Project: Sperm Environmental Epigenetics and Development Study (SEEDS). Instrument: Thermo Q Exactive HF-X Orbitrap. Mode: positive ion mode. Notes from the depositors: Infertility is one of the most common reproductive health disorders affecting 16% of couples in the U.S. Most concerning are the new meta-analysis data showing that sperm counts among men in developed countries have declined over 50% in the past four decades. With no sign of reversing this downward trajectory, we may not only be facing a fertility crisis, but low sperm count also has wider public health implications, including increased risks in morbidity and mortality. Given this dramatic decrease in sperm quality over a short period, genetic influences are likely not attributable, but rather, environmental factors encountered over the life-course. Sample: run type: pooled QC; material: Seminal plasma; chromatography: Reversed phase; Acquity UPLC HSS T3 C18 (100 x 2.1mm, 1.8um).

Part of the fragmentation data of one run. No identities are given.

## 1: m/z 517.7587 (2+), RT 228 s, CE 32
strong (>30%): 84.044 84.081 110.071 129.102
medium (5-30%): 86.097 101.071 102.055 104.053 106.050 130.050 136.075 147.076 167.092 187.144 195.086 457.210 482.885 511.889

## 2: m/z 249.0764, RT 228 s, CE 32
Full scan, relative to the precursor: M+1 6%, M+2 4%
strong (>30%): 249.076
medium (5-30%): 231.066
weak (<5%): 203.089

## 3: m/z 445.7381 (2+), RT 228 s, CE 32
strong (>30%): 445.739
medium (5-30%): 70.065 86.096 116.071 222.655 389.196 389.698
weak (<5%): 84.044 84.081 102.055 110.072 112.087 143.082 161.093 187.145 189.087 230.637 287.178

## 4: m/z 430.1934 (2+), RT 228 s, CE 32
strong (>30%): 84.044 84.081 129.102 154.050 240.135 262.140
medium (5-30%): 72.081 101.071 102.055 134.045 239.152 270.109 327.129 363.166 372.187 373.172 407.154 546.284

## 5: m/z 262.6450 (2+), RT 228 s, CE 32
strong (>30%): 60.045 70.065 110.071 173.129 187.108 231.066 251.150
medium (5-30%): 70.029 86.097 166.061 223.155 234.124 235.120 252.153 288.146 306.156 324.167 437.249

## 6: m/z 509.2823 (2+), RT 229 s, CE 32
strong (>30%): 84.081 110.071 129.103 187.145
medium (5-30%): 84.045 86.097 86.552 93.802 101.070 104.365 136.076 186.125 240.134 302.795 436.618 492.964 647.316

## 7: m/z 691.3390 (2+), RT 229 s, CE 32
strong (>30%): 691.340
medium (5-30%): 101.071 110.071 129.103 218.149 634.797 635.297 646.805
weak (<5%): 157.099 183.150 187.143 216.055 216.097 302.783 586.284 625.789 682.327 1171.546

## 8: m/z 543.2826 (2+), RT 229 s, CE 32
strong (>30%): 84.081 110.071 129.103 543.277
medium (5-30%): 84.044 101.070 156.077 166.062 237.136

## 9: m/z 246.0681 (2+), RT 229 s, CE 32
strong (>30%): 191.074 219.052 228.058 265.041
medium (5-30%): 71.049 133.024 142.029 150.990 176.987 183.912 186.011 194.999 198.029 217.955 219.553 228.558 237.062 283.053

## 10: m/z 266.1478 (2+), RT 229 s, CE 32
strong (>30%): 84.044 86.096 159.980 176.989 177.990 194.999 196.002 230.068 248.031 248.079 257.144 284.054 383.167
medium (5-30%): 70.065 112.087 158.978 200.600 206.067

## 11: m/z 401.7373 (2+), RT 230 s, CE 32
strong (>30%): 84.081 129.102 204.134 392.732
medium (5-30%): 84.045 86.097 130.086 147.113 185.165 222.124 240.134 315.166 333.177 353.218 393.234 401.738 432.243 545.330

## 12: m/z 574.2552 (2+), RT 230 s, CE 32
strong (>30%): 110.072 129.102 574.253
medium (5-30%): 84.045 84.081 86.096 101.071 136.075 203.102 216.086 228.113 240.134 262.140 273.135 301.129 660.320 660.583 886.364

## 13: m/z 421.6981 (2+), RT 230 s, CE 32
strong (>30%): 70.065 84.045 84.081 110.072 129.101 187.145 212.103
medium (5-30%): 72.081 74.060 83.061 86.096 101.071 120.080 136.076 203.101 240.099 489.906 490.243

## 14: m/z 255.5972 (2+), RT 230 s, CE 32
strong (>30%): 72.081 129.102 192.055 254.034 255.598 257.161 272.044
medium (5-30%): 84.045 84.081 118.087 135.971 153.982 156.033 174.020 174.050 222.125 240.134 247.085

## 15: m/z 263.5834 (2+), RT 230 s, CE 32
strong (>30%): 72.081 231.066
medium (5-30%): 84.044 84.080 118.086 129.102 169.052 191.047 232.068 240.580 245.081 255.071 263.581 266.058 294.054 311.079 312.067 337.095

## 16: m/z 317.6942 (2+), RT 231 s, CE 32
strong (>30%): 84.081 286.179 317.694
medium (5-30%): 85.029 110.072 115.075 130.087 156.077 241.108 255.179 263.176 264.184 272.181 277.174 286.678 294.691 295.185 350.232

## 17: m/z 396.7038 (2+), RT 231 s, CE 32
strong (>30%): 120.081 274.116 396.702
medium (5-30%): 84.081 88.039 110.071 129.102 130.065 132.081 136.076 143.046 159.091 164.082 253.118 339.188 379.170 386.258 491.286

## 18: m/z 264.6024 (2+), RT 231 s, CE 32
strong (>30%): 72.081 158.978 176.989 195.000 247.031 255.598 283.052
medium (5-30%): 84.044 84.081 118.086 129.102 192.051 213.010 232.015 232.068 257.161 264.605 272.044

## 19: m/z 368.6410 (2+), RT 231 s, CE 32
strong (>30%): 70.065 110.071 129.103 265.042
medium (5-30%): 60.045 84.081 86.097 173.129 176.991 240.134 247.034 266.043 283.055 355.163 359.640 360.138 368.645 472.240

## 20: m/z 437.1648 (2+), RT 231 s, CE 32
strong (>30%): 84.045 86.097 110.071 130.050 136.076
medium (5-30%): 70.065 84.081 101.071 102.055 129.102 163.071 166.062 195.088 202.122 227.067 234.124 251.149 260.124

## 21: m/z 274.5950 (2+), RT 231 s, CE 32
strong (>30%): 85.028 113.060 215.092
medium (5-30%): 60.081 71.049 85.064 114.062 131.070 144.101 214.575 235.578 427.551 448.264
weak (<5%): 59.291

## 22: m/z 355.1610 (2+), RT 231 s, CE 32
strong (>30%): 129.102 355.161
medium (5-30%): 84.045 84.081 139.087 199.108 222.124 240.135 272.124 337.152
weak (<5%): 111.092 191.081 194.130 195.113 209.092 226.120 250.119 327.167

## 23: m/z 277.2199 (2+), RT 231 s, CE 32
strong (>30%): 81.070 84.081 99.080 112.113 124.991 129.138 143.001 218.868 219.178
medium (5-30%): 58.065 84.959 205.001 210.665 235.171 248.991 259.702 268.207 268.710

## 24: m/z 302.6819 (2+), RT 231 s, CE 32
strong (>30%): 171.076 190.948 208.960 246.975 264.987 289.022 307.032
medium (5-30%): 72.081 85.029 86.097 113.060 126.066 152.058 232.998 271.010 282.995 284.051 321.051

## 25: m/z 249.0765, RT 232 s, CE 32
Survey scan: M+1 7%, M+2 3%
strong (>30%): 249.077
weak (<5%): 79.012 121.006 231.066

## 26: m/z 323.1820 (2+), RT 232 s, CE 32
strong (>30%): 129.102
medium (5-30%): 72.081 84.081 157.097 239.150 240.134 355.162 471.257 472.243 489.268
weak (<5%): 101.071 130.106

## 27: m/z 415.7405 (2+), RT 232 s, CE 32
strong (>30%): 72.081 129.102 136.062 137.064 143.118 147.077 269.107
medium (5-30%): 75.044 84.045 84.081 86.096 130.050 171.112 201.124 216.099 268.105 660.366 731.399

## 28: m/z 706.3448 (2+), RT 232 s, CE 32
strong (>30%): 187.144 599.279 599.776 706.344
medium (5-30%): 101.071 110.071 157.097 215.139 1100.483 1197.550 1198.516
weak (<5%): 129.102 499.259 590.273 590.778

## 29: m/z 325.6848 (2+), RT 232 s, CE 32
strong (>30%): 70.065 110.072 187.108
medium (5-30%): 86.096 150.066 194.104 325.685 367.210 395.204
weak (<5%): 464.263

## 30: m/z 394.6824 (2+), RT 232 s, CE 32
strong (>30%): 70.065 84.045 84.081 86.097 110.072 129.103 187.144
medium (5-30%): 56.050 60.045 101.071 102.055 104.053 136.075 142.603 162.091 167.091 195.088 385.675
